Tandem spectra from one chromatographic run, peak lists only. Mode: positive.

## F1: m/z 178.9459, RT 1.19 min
BEGIN PEAKS
(97.992 114)
(99.989 111)
(101.001 999)
(116.003 97)
(117.000 73)
(134.955 95)
(137.998 109)
(138.097 73)
(138.995 129)
(140.007 65)
(141.005 112)
(147.006 64)
(148.002 65)
(162.971 88)
END PEAKS

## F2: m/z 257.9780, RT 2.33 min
BEGIN PEAKS
(55.031 106)
(63.934 98)
(123.124 86)
(134.954 323)
(136.950 114)
(176.946 120)
(177.023 90)
(178.944 999)
(179.965 200)
(189.163 182)
(195.169 80)
(196.955 134)
(207.170 129)
(242.999 86)
END PEAKS

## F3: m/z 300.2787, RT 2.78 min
BEGIN PEAKS
(140.141 142)
(159.985 111)
(162.972 285)
(170.117 111)
(219.138 122)
(223.093 136)
(240.986 129)
(263.160 138)
(264.228 118)
(275.137 122)
(281.135 142)
(281.174 145)
(298.180 176)
(300.278 999)
END PEAKS

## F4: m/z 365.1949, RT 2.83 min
BEGIN PEAKS
(109.062 103)
(161.090 109)
(217.083 109)
(243.134 111)
(273.104 105)
(277.146 110)
(301.178 98)
(327.157 101)
(329.173 133)
(331.189 162)
(345.163 111)
(348.184 115)
(363.176 208)
(365.192 999)
END PEAKS

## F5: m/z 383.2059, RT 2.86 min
BEGIN PEAKS
(181.080 48)
(195.100 63)
(223.092 183)
(263.126 52)
(307.150 132)
(329.177 44)
(335.146 48)
(337.160 242)
(345.169 51)
(347.179 63)
(363.179 67)
(366.196 63)
(381.186 535)
(383.203 999)
END PEAKS

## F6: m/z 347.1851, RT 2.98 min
BEGIN PEAKS
(106.069 482)
(149.060 470)
(155.081 358)
(170.153 358)
(173.095 458)
(191.108 358)
(213.085 464)
(223.153 370)
(275.199 541)
(283.168 364)
(293.147 541)
(311.158 464)
(329.167 881)
(345.167 999)
END PEAKS

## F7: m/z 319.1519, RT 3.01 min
BEGIN PEAKS
(162.972 196)
(163.132 89)
(163.974 94)
(180.980 127)
(190.123 96)
(194.069 92)
(201.102 92)
(211.085 106)
(239.129 91)
(240.984 180)
(275.164 107)
(300.205 89)
(317.131 223)
(319.151 999)
END PEAKS

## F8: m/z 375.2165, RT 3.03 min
BEGIN PEAKS
(105.071 215)
(107.050 110)
(147.048 120)
(166.137 134)
(193.119 162)
(209.150 114)
(275.200 150)
(294.223 110)
(297.171 142)
(303.201 126)
(335.114 128)
(357.211 255)
(373.199 303)
(375.212 999)
END PEAKS

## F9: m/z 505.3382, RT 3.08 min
BEGIN PEAKS
(178.116 81)
(181.143 91)
(219.135 79)
(251.205 81)
(274.085 82)
(293.185 90)
(309.110 81)
(319.092 102)
(337.208 79)
(347.093 79)
(387.150 79)
(486.141 81)
(503.420 79)
(505.333 999)
END PEAKS

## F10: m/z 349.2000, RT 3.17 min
BEGIN PEAKS
(131.085 59)
(161.056 54)
(189.089 70)
(198.186 58)
(207.096 140)
(208.101 64)
(231.093 62)
(313.179 62)
(315.191 77)
(329.176 68)
(331.192 102)
(333.203 86)
(347.181 644)
(349.196 999)
END PEAKS

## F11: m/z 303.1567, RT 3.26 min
BEGIN PEAKS
(107.088 96)
(129.071 121)
(147.115 116)
(162.970 115)
(201.122 139)
(227.103 141)
(283.208 116)
(285.185 124)
(286.173 133)
(288.171 127)
(289.181 121)
(301.074 173)
(301.135 274)
(303.155 999)
END PEAKS

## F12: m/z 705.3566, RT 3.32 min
BEGIN PEAKS
(207.097 309)
(208.103 112)
(260.134 106)
(263.096 112)
(319.152 133)
(323.111 126)
(327.120 224)
(347.180 129)
(348.184 126)
(363.146 198)
(365.189 999)
(366.190 154)
(381.160 122)
(705.350 229)
END PEAKS

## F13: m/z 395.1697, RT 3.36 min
BEGIN PEAKS
(96.052 43)
(149.131 52)
(161.099 47)
(187.074 44)
(221.116 46)
(232.012 42)
(237.054 41)
(243.095 41)
(295.195 41)
(304.128 45)
(331.209 51)
(392.211 64)
(393.215 182)
(395.167 999)
END PEAKS

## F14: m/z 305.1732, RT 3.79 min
BEGIN PEAKS
(107.046 125)
(177.087 119)
(178.096 157)
(204.111 999)
(217.119 110)
(218.126 636)
(236.096 153)
(245.114 499)
(246.114 151)
(250.115 101)
(259.130 410)
(260.132 172)
(289.189 114)
(303.128 137)
END PEAKS

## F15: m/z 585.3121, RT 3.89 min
BEGIN PEAKS
(152.042 100)
(175.108 115)
(179.064 194)
(201.063 117)
(205.082 267)
(215.112 100)
(219.097 168)
(223.066 124)
(245.111 330)
(303.123 197)
(304.123 117)
(305.168 999)
(306.173 137)
(321.139 131)
END PEAKS

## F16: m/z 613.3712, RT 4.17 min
BEGIN PEAKS
(116.990 146)
(125.058 105)
(158.029 101)
(227.099 110)
(228.107 483)
(229.116 260)
(269.109 176)
(311.158 279)
(329.085 118)
(329.166 999)
(330.178 228)
(331.180 361)
(343.225 116)
(466.663 110)
END PEAKS

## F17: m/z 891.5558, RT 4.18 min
BEGIN PEAKS
(211.061 415)
(221.082 308)
(223.062 193)
(229.073 219)
(239.091 389)
(241.075 244)
(251.091 556)
(269.104 322)
(305.141 999)
(323.151 829)
(341.166 302)
(505.281 219)
(571.323 199)
(608.353 251)
END PEAKS

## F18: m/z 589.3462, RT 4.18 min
BEGIN PEAKS
(107.045 21)
(206.127 176)
(207.097 149)
(207.130 48)
(208.101 26)
(247.129 168)
(248.131 31)
(264.132 27)
(289.174 96)
(290.183 28)
(305.144 34)
(307.187 999)
(308.189 142)
END PEAKS

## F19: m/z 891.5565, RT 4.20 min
BEGIN PEAKS
(211.061 549)
(223.062 420)
(229.080 161)
(239.095 183)
(251.096 603)
(269.104 196)
(287.115 161)
(305.140 999)
(306.142 278)
(323.151 539)
(341.160 311)
(477.247 258)
(489.245 171)
(607.354 412)
END PEAKS

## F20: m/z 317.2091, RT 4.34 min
BEGIN PEAKS
(116.120 36)
(204.110 62)
(211.114 36)
(245.112 43)
(246.155 44)
(277.218 60)
(279.229 81)
(299.191 42)
(301.214 39)
(305.144 42)
(315.105 50)
(315.194 103)
(315.224 219)
(317.207 999)
END PEAKS

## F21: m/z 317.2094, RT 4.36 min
BEGIN PEAKS
(59.973 47)
(105.070 42)
(173.128 56)
(204.107 48)
(205.113 40)
(237.109 41)
(239.162 47)
(253.101 45)
(277.217 50)
(279.226 84)
(291.165 43)
(299.195 101)
(315.190 148)
(317.207 999)
END PEAKS

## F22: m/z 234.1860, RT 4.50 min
BEGIN PEAKS
(105.035 114)
(141.057 64)
(144.958 64)
(145.025 72)
(149.143 72)
(150.054 76)
(177.092 64)
(193.056 65)
(193.083 67)
(195.031 92)
(198.074 64)
(202.114 68)
(213.040 68)
(234.184 999)
END PEAKS

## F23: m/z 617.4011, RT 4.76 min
BEGIN PEAKS
(145.025 98)
(191.067 98)
(207.096 96)
(225.092 96)
(245.118 96)
(246.157 278)
(306.091 89)
(309.196 130)
(313.170 170)
(331.182 955)
(332.190 252)
(333.199 999)
(334.208 276)
(546.310 100)
END PEAKS

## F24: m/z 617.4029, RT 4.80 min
BEGIN PEAKS
(188.117 48)
(205.166 102)
(217.125 40)
(246.212 336)
(247.216 51)
(263.222 42)
(279.191 30)
(309.271 77)
(313.245 51)
(315.263 48)
(331.259 324)
(332.259 82)
(333.277 999)
(334.281 224)
END PEAKS

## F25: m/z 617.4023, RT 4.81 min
BEGIN PEAKS
(206.214 62)
(246.267 283)
(247.271 49)
(278.271 41)
(279.249 42)
(287.291 59)
(307.292 40)
(309.340 192)
(310.344 56)
(313.316 54)
(331.334 264)
(332.336 45)
(333.352 999)
(334.355 249)
END PEAKS

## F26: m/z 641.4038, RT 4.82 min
BEGIN PEAKS
(155.170 78)
(205.211 111)
(227.202 103)
(246.267 324)
(247.272 104)
(267.252 96)
(268.261 102)
(313.312 97)
(331.332 138)
(333.349 999)
(334.354 200)
(355.344 908)
(356.346 205)
(357.359 112)
END PEAKS

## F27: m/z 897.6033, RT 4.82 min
BEGIN PEAKS
(211.156 767)
(229.176 509)
(239.198 115)
(257.218 115)
(307.293 999)
(308.298 135)
(325.312 571)
(326.312 166)
(331.331 213)
(343.331 241)
(383.346 162)
(479.484 195)
(611.656 940)
(612.660 362)
END PEAKS

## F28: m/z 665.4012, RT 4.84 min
BEGIN PEAKS
(210.212 61)
(227.201 125)
(229.183 95)
(230.192 62)
(268.258 174)
(269.263 85)
(297.272 92)
(333.357 73)
(337.327 80)
(349.188 62)
(355.344 999)
(356.350 147)
(357.356 107)
(663.719 63)
END PEAKS

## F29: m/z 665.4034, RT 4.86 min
BEGIN PEAKS
(187.153 53)
(227.202 96)
(228.215 50)
(229.182 115)
(268.260 157)
(269.263 48)
(285.267 85)
(309.280 56)
(331.338 52)
(337.327 117)
(338.327 95)
(355.344 999)
(356.347 213)
(357.357 68)
END PEAKS

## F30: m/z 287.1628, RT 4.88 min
BEGIN PEAKS
(107.132 56)
(109.149 176)
(131.141 74)
(133.161 93)
(135.175 91)
(139.173 237)
(149.162 55)
(155.174 999)
(156.176 114)
(157.177 77)
(173.193 150)
(181.128 85)
(199.237 59)
(251.311 375)
END PEAKS

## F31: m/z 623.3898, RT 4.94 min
BEGIN PEAKS
(207.190 441)
(208.192 150)
(209.195 76)
(287.288 144)
(288.291 113)
(291.321 77)
(309.340 358)
(310.344 345)
(313.314 197)
(315.333 999)
(316.337 231)
(333.352 555)
(334.356 527)
(335.358 155)
END PEAKS

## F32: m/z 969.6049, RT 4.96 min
BEGIN PEAKS
(211.158 259)
(229.180 128)
(251.207 254)
(269.224 119)
(291.255 223)
(331.305 999)
(332.308 195)
(349.322 742)
(350.327 168)
(355.344 201)
(503.492 138)
(543.540 173)
(641.661 185)
(665.695 118)
END PEAKS

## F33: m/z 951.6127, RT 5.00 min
BEGIN PEAKS
(229.181 451)
(251.207 120)
(257.227 190)
(313.315 192)
(331.332 275)
(337.325 512)
(355.343 999)
(356.345 265)
(379.353 182)
(641.686 474)
(642.682 195)
(663.674 238)
(665.694 456)
(666.695 248)
END PEAKS

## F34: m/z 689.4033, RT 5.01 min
BEGIN PEAKS
(211.113 131)
(251.155 188)
(251.191 103)
(292.203 119)
(326.251 113)
(333.219 117)
(333.276 103)
(355.261 162)
(357.283 298)
(359.298 114)
(361.252 106)
(379.268 999)
(380.274 270)
(381.282 137)
END PEAKS

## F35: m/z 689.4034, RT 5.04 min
BEGIN PEAKS
(209.034 98)
(229.120 160)
(251.100 122)
(290.232 92)
(291.138 92)
(291.202 97)
(300.169 94)
(311.158 192)
(337.180 120)
(353.152 109)
(357.204 476)
(361.171 146)
(379.183 999)
(380.181 127)
END PEAKS

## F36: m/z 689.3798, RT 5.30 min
BEGIN PEAKS
(173.093 66)
(189.093 82)
(190.095 102)
(271.128 379)
(272.126 76)
(337.163 57)
(339.190 175)
(355.157 72)
(357.147 67)
(357.202 999)
(358.203 163)
(358.273 60)
(686.396 61)
(687.387 51)
END PEAKS

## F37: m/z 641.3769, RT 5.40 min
BEGIN PEAKS
(205.089 91)
(213.118 99)
(229.123 99)
(231.095 261)
(232.091 143)
(281.012 93)
(309.204 111)
(317.229 85)
(339.190 114)
(340.192 90)
(355.166 132)
(357.203 999)
(358.206 211)
(371.152 94)
END PEAKS

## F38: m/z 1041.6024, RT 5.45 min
BEGIN PEAKS
(180.047 118)
(195.031 291)
(235.063 182)
(253.070 131)
(338.143 138)
(355.156 999)
(356.160 164)
(362.178 116)
(371.157 273)
(373.166 520)
(379.179 278)
(551.258 146)
(671.351 125)
(713.395 135)
END PEAKS

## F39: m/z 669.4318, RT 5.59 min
BEGIN PEAKS
(145.020 99)
(206.126 115)
(228.108 184)
(275.108 67)
(317.199 93)
(335.217 999)
(335.270 80)
(336.220 207)
(339.186 93)
(349.212 71)
(357.204 670)
(358.202 142)
(359.219 140)
(373.173 75)
END PEAKS

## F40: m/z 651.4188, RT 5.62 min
BEGIN PEAKS
(206.124 515)
(207.129 286)
(251.091 165)
(318.208 163)
(319.153 190)
(319.218 153)
(335.217 999)
(336.223 701)
(337.227 266)
(339.186 359)
(339.250 529)
(340.253 196)
(357.197 208)
(358.203 145)
END PEAKS

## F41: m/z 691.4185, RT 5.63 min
BEGIN PEAKS
(151.034 256)
(173.016 211)
(225.068 71)
(228.107 154)
(277.072 69)
(302.203 71)
(357.200 999)
(358.203 221)
(359.215 193)
(361.169 239)
(379.186 539)
(380.183 85)
(381.204 74)
(689.374 90)
END PEAKS

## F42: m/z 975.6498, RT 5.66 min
BEGIN PEAKS
(251.096 622)
(267.088 264)
(269.106 560)
(293.141 240)
(333.173 999)
(334.174 272)
(351.180 473)
(357.202 490)
(370.197 252)
(534.318 234)
(545.313 322)
(663.407 336)
(667.374 234)
(669.434 250)
END PEAKS

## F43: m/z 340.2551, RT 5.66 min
BEGIN PEAKS
(129.071 588)
(159.115 999)
(165.069 622)
(199.084 633)
(208.138 577)
(211.094 655)
(227.127 655)
(229.078 544)
(248.167 522)
(251.096 833)
(333.171 822)
(337.216 599)
(337.251 933)
(338.350 544)
END PEAKS

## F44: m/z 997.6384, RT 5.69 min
BEGIN PEAKS
(251.095 433)
(269.106 399)
(333.171 999)
(334.172 268)
(351.182 475)
(355.156 184)
(357.170 194)
(357.199 186)
(373.165 294)
(545.315 182)
(645.395 196)
(667.383 237)
(685.399 186)
(691.417 205)
END PEAKS

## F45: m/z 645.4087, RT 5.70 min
BEGIN PEAKS
(207.097 79)
(247.129 249)
(248.131 43)
(248.174 22)
(264.130 24)
(289.176 55)
(317.208 198)
(318.212 69)
(335.218 999)
(336.221 180)
(337.222 25)
(645.402 23)
END PEAKS

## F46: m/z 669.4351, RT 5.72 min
BEGIN PEAKS
(193.083 102)
(229.082 198)
(247.129 130)
(257.109 149)
(269.106 109)
(311.155 186)
(313.174 118)
(335.219 331)
(339.190 341)
(357.199 999)
(358.203 287)
(359.217 594)
(360.223 153)
(361.249 93)
END PEAKS

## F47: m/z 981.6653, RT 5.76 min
BEGIN PEAKS
(207.099 54)
(212.064 65)
(217.080 166)
(229.078 260)
(333.171 59)
(339.189 335)
(340.192 119)
(351.182 79)
(355.182 57)
(357.199 999)
(358.200 128)
(669.429 713)
(670.431 238)
(671.428 105)
END PEAKS

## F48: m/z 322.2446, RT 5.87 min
BEGIN PEAKS
(141.130 205)
(143.085 411)
(172.088 201)
(175.114 294)
(183.172 232)
(206.123 201)
(206.166 217)
(224.170 267)
(250.143 209)
(256.214 201)
(279.176 240)
(302.213 674)
(320.228 232)
(322.244 999)
END PEAKS

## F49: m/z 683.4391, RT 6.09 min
BEGIN PEAKS
(117.063 72)
(150.063 78)
(184.075 68)
(253.070 75)
(273.032 71)
(289.981 75)
(302.220 66)
(359.213 84)
(360.155 102)
(362.302 69)
(367.203 68)
(619.236 72)
(635.196 86)
(683.432 999)
END PEAKS

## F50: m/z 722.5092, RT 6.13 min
BEGIN PEAKS
(118.992 262)
(147.087 256)
(157.103 292)
(164.114 286)
(217.076 274)
(247.198 286)
(304.207 286)
(369.235 256)
(383.215 493)
(384.221 323)
(385.232 573)
(406.217 286)
(413.239 280)
(722.507 999)
END PEAKS

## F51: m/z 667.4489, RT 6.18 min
BEGIN PEAKS
(223.090 200)
(239.093 999)
(240.095 188)
(257.105 642)
(258.106 255)
(267.126 269)
(335.187 984)
(336.190 172)
(353.197 984)
(354.200 181)
(359.218 262)
(371.203 183)
(439.238 198)
(535.329 539)
END PEAKS

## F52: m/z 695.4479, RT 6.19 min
BEGIN PEAKS
(191.066 246)
(257.107 155)
(337.233 142)
(341.206 124)
(342.212 104)
(359.216 999)
(360.221 286)
(361.237 263)
(363.191 131)
(381.200 183)
(382.207 111)
(383.214 555)
(384.220 221)
(385.230 134)
END PEAKS

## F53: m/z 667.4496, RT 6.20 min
BEGIN PEAKS
(209.082 116)
(239.093 999)
(240.101 145)
(257.105 676)
(335.188 741)
(351.178 115)
(353.198 964)
(354.201 267)
(357.177 129)
(359.217 217)
(371.208 218)
(381.230 153)
(439.232 188)
(535.325 333)
END PEAKS

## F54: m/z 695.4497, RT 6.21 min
BEGIN PEAKS
(191.068 306)
(235.129 341)
(239.095 250)
(257.111 193)
(296.175 202)
(341.202 232)
(359.215 767)
(360.220 356)
(361.233 419)
(381.201 552)
(382.197 285)
(383.215 999)
(385.226 395)
(695.445 169)
END PEAKS

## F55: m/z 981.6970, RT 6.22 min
BEGIN PEAKS
(239.093 998)
(257.105 686)
(335.187 949)
(336.191 217)
(341.204 176)
(353.199 676)
(354.203 170)
(359.214 458)
(371.209 197)
(439.232 172)
(535.325 537)
(667.443 999)
(668.444 440)
(673.457 225)
END PEAKS

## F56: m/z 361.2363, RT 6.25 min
BEGIN PEAKS
(191.067 568)
(232.143 423)
(234.164 290)
(235.132 295)
(245.103 160)
(257.109 581)
(264.134 117)
(274.190 946)
(275.167 143)
(315.192 226)
(341.204 213)
(343.219 237)
(359.217 369)
(361.232 999)
END PEAKS

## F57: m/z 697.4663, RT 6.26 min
BEGIN PEAKS
(121.024 148)
(177.050 344)
(232.145 235)
(257.109 206)
(299.162 197)
(337.231 267)
(359.211 297)
(360.222 157)
(361.234 431)
(362.234 150)
(383.214 999)
(384.223 297)
(385.232 361)
(386.235 166)
END PEAKS

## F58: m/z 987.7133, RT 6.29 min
BEGIN PEAKS
(187.066 141)
(239.095 211)
(245.112 174)
(257.108 622)
(335.190 183)
(341.205 467)
(342.209 205)
(353.195 149)
(355.193 139)
(359.215 999)
(360.215 354)
(671.409 160)
(673.454 634)
(674.462 364)
END PEAKS

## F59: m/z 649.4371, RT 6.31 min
BEGIN PEAKS
(153.060 43)
(166.091 43)
(177.121 62)
(223.045 47)
(235.130 504)
(333.202 92)
(335.189 66)
(336.211 47)
(337.232 999)
(338.233 242)
(341.204 79)
(353.186 70)
(507.298 96)
(649.443 53)
END PEAKS

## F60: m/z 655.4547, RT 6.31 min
BEGIN PEAKS
(192.149 135)
(235.126 122)
(301.183 117)
(319.223 999)
(320.224 248)
(337.109 166)
(337.234 982)
(338.236 425)
(339.192 128)
(339.244 250)
(341.205 572)
(343.218 152)
(357.199 181)
(363.212 135)
END PEAKS

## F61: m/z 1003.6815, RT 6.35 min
BEGIN PEAKS
(211.063 847)
(229.076 392)
(335.187 999)
(353.196 645)
(357.171 210)
(359.215 352)
(377.197 210)
(381.200 231)
(529.275 312)
(667.443 531)
(668.445 202)
(689.424 267)
(690.436 320)
(691.452 439)
END PEAKS

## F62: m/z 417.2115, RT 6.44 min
BEGIN PEAKS
(197.131 41)
(207.096 316)
(208.100 85)
(227.088 44)
(271.152 43)
(307.221 53)
(319.216 51)
(337.233 999)
(338.237 218)
(340.244 54)
(341.207 59)
(353.209 193)
(354.220 88)
(417.206 321)
END PEAKS

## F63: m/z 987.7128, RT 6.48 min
BEGIN PEAKS
(159.037 248)
(211.064 172)
(212.067 211)
(217.078 117)
(229.077 366)
(337.197 106)
(341.201 244)
(359.214 999)
(360.222 156)
(384.187 190)
(511.302 127)
(673.462 684)
(674.462 313)
(675.476 113)
END PEAKS

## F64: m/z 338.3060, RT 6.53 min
BEGIN PEAKS
(107.097 136)
(123.118 123)
(139.915 127)
(158.909 127)
(207.100 312)
(208.101 121)
(211.204 143)
(224.201 413)
(226.217 230)
(227.217 121)
(240.192 378)
(242.208 138)
(268.982 123)
(338.305 999)
END PEAKS

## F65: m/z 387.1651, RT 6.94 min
BEGIN PEAKS
(127.858 26)
(177.053 55)
(178.096 31)
(207.119 26)
(259.130 41)
(275.194 34)
(307.163 29)
(309.201 33)
(321.180 30)
(365.202 24)
(369.235 38)
(385.232 34)
(385.292 28)
(387.162 999)
END PEAKS

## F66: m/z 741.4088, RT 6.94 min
BEGIN PEAKS
(193.083 47)
(214.196 46)
(326.189 51)
(362.122 46)
(372.101 50)
(377.228 999)
(378.230 186)
(379.239 56)
(387.160 641)
(387.268 48)
(388.165 205)
(389.164 62)
(409.235 45)
(725.397 47)
END PEAKS

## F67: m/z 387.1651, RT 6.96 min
BEGIN PEAKS
(178.095 38)
(219.094 107)
(220.101 45)
(255.167 87)
(259.131 59)
(307.169 40)
(309.212 52)
(365.147 37)
(367.218 47)
(369.240 86)
(384.703 38)
(384.759 42)
(385.231 103)
(387.162 999)
END PEAKS

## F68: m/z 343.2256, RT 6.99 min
BEGIN PEAKS
(133.100 56)
(201.167 60)
(215.176 105)
(220.032 55)
(228.870 63)
(240.217 56)
(278.136 55)
(279.236 68)
(324.989 59)
(329.241 60)
(340.689 70)
(341.215 86)
(341.263 147)
(343.221 999)
END PEAKS

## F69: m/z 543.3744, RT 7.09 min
BEGIN PEAKS
(62.053 86)
(133.063 98)
(215.118 92)
(227.061 92)
(291.159 999)
(292.163 218)
(293.172 102)
(308.135 100)
(309.172 216)
(310.181 282)
(333.197 90)
(395.229 98)
(399.251 88)
(543.369 160)
END PEAKS

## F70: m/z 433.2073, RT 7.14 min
BEGIN PEAKS
(160.131 77)
(185.092 66)
(201.119 72)
(215.065 75)
(233.154 67)
(277.179 84)
(292.164 66)
(339.197 130)
(340.201 70)
(365.116 67)
(389.143 69)
(418.276 80)
(430.391 67)
(433.204 999)
END PEAKS

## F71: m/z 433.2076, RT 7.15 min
BEGIN PEAKS
(93.016 11)
(137.058 15)
(149.099 12)
(215.053 10)
(273.179 12)
(277.177 18)
(307.229 11)
(321.238 47)
(322.245 11)
(330.864 11)
(339.198 34)
(339.232 11)
(431.394 12)
(433.204 999)
END PEAKS

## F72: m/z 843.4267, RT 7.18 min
BEGIN PEAKS
(226.950 31)
(321.238 21)
(344.048 22)
(393.927 20)
(433.203 999)
(434.206 250)
(435.202 185)
(436.204 39)
(609.290 20)
END PEAKS

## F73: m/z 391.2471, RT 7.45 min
BEGIN PEAKS
(143.105 20)
(143.143 22)
(150.945 21)
(157.960 25)
(185.057 25)
(231.047 24)
(262.175 130)
(263.173 19)
(268.950 19)
(342.194 22)
(347.153 22)
(374.301 39)
(389.328 19)
(391.244 999)
END PEAKS

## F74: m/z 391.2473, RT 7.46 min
BEGIN PEAKS
(109.098 24)
(207.144 28)
(262.177 169)
(263.177 25)
(285.164 30)
(301.101 31)
(343.162 35)
(352.148 22)
(353.284 37)
(355.255 23)
(388.317 32)
(389.181 29)
(389.262 27)
(391.244 999)
END PEAKS

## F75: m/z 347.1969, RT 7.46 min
BEGIN PEAKS
(95.084 69)
(133.103 60)
(148.037 60)
(155.141 54)
(159.110 54)
(169.021 74)
(218.200 57)
(259.115 57)
(273.167 54)
(299.198 64)
(307.161 65)
(345.226 55)
(345.253 59)
(347.193 999)
END PEAKS

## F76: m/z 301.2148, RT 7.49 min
BEGIN PEAKS
(133.082 84)
(137.130 86)
(147.113 105)
(159.122 75)
(160.085 86)
(173.126 108)
(209.158 94)
(253.198 91)
(270.280 84)
(280.262 82)
(281.159 80)
(288.708 84)
(299.355 94)
(301.212 999)
END PEAKS

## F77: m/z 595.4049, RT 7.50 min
BEGIN PEAKS
(225.074 37)
(231.085 37)
(239.767 38)
(263.749 37)
(301.209 44)
(317.177 999)
(318.179 218)
(323.195 54)
(335.189 148)
(336.191 55)
(353.205 41)
(470.325 42)
(535.235 54)
(557.373 37)
END PEAKS

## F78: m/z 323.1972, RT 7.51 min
BEGIN PEAKS
(125.098 59)
(153.085 55)
(160.141 57)
(179.140 46)
(183.199 51)
(186.231 54)
(207.219 45)
(223.101 51)
(276.221 47)
(277.173 60)
(281.239 46)
(321.230 92)
(321.260 51)
(323.193 999)
END PEAKS

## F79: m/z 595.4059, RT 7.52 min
BEGIN PEAKS
(177.111 56)
(267.111 49)
(301.194 67)
(317.176 999)
(318.180 256)
(319.178 168)
(323.193 62)
(335.188 250)
(336.186 158)
(350.181 55)
(520.215 47)
(535.230 64)
(547.181 49)
(547.353 49)
END PEAKS

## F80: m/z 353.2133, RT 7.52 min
BEGIN PEAKS
(104.949 66)
(121.061 83)
(160.136 67)
(177.119 68)
(193.155 67)
(211.114 67)
(211.183 63)
(227.178 86)
(233.184 70)
(259.195 71)
(285.168 64)
(291.933 67)
(330.115 96)
(353.209 999)
END PEAKS

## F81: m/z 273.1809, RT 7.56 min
BEGIN PEAKS
(95.068 27)
(109.098 65)
(131.105 43)
(150.073 33)
(156.988 25)
(193.192 28)
(212.211 89)
(229.212 169)
(230.219 426)
(231.221 55)
(247.218 26)
(248.232 26)
(265.031 27)
(273.179 999)
END PEAKS

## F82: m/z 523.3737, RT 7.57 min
BEGIN PEAKS
(194.108 23)
(202.041 20)
(215.098 20)
(272.876 23)
(273.179 999)
(274.181 147)
(275.181 31)
(297.184 20)
(456.798 21)
(457.241 20)
(517.409 20)
(521.357 28)
(523.370 514)
END PEAKS

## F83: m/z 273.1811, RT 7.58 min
BEGIN PEAKS
(103.078 44)
(123.115 35)
(146.125 35)
(147.123 32)
(167.134 30)
(173.149 26)
(210.190 26)
(212.207 163)
(229.216 215)
(230.217 592)
(230.269 28)
(231.220 45)
(247.227 28)
(273.178 999)
END PEAKS

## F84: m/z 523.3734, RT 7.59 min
BEGIN PEAKS
(135.110 67)
(162.013 72)
(165.085 82)
(191.092 70)
(237.106 84)
(252.184 79)
(253.152 67)
(273.177 999)
(274.183 187)
(275.189 97)
(500.189 69)
(521.280 72)
(521.311 99)
(523.370 964)
END PEAKS

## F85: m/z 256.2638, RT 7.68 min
BEGIN PEAKS
(92.980 25)
(102.092 25)
(104.074 26)
(119.112 25)
(123.122 26)
(147.118 26)
(149.136 30)
(156.052 36)
(213.920 31)
(215.889 33)
(224.099 34)
(253.795 26)
(254.135 26)
(256.263 999)
END PEAKS

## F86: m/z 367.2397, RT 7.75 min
BEGIN PEAKS
(116.055 52)
(155.039 52)
(156.144 67)
(172.115 67)
(184.886 56)
(215.071 51)
(233.199 61)
(269.214 57)
(305.193 77)
(309.142 52)
(321.240 61)
(365.134 89)
(365.260 198)
(367.237 999)
END PEAKS

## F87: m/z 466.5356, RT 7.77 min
BEGIN PEAKS
(128.949 72)
(183.028 138)
(184.886 73)
(253.212 80)
(262.190 70)
(293.158 67)
(333.186 70)
(365.417 67)
(371.112 70)
(401.179 80)
(424.015 70)
(463.779 123)
(464.564 72)
(466.533 999)
END PEAKS

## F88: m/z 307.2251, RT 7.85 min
BEGIN PEAKS
(119.081 40)
(135.114 33)
(145.095 34)
(165.161 40)
(179.148 34)
(200.147 33)
(227.082 41)
(250.165 36)
(288.160 36)
(295.210 69)
(305.117 37)
(305.157 203)
(305.237 37)
(307.223 999)
END PEAKS

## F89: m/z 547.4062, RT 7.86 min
BEGIN PEAKS
(149.058 72)
(177.113 75)
(207.099 72)
(234.158 87)
(251.095 71)
(293.177 999)
(294.179 416)
(296.175 65)
(311.188 498)
(311.737 70)
(312.192 175)
(330.209 65)
(545.411 89)
(547.401 316)
END PEAKS

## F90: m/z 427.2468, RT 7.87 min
BEGIN PEAKS
(145.102 78)
(167.103 86)
(189.012 78)
(191.003 72)
(226.953 81)
(279.076 72)
(301.128 97)
(315.120 85)
(353.227 79)
(377.178 73)
(384.243 75)
(411.331 103)
(425.243 137)
(427.244 999)
END PEAKS

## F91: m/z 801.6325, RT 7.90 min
BEGIN PEAKS
(236.135 95)
(277.098 78)
(293.177 695)
(294.182 238)
(311.187 398)
(411.241 107)
(417.051 88)
(466.532 71)
(547.403 999)
(548.403 378)
(549.406 98)
(565.411 162)
(619.404 81)
(767.503 78)
END PEAKS

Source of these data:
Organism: Cyanobacteria
Mass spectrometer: maXis
Preparation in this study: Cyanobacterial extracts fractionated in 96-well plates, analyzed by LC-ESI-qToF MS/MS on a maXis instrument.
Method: LC-ESI-qToF MS/MS, maXis
Study: Cyanobacteria
Repository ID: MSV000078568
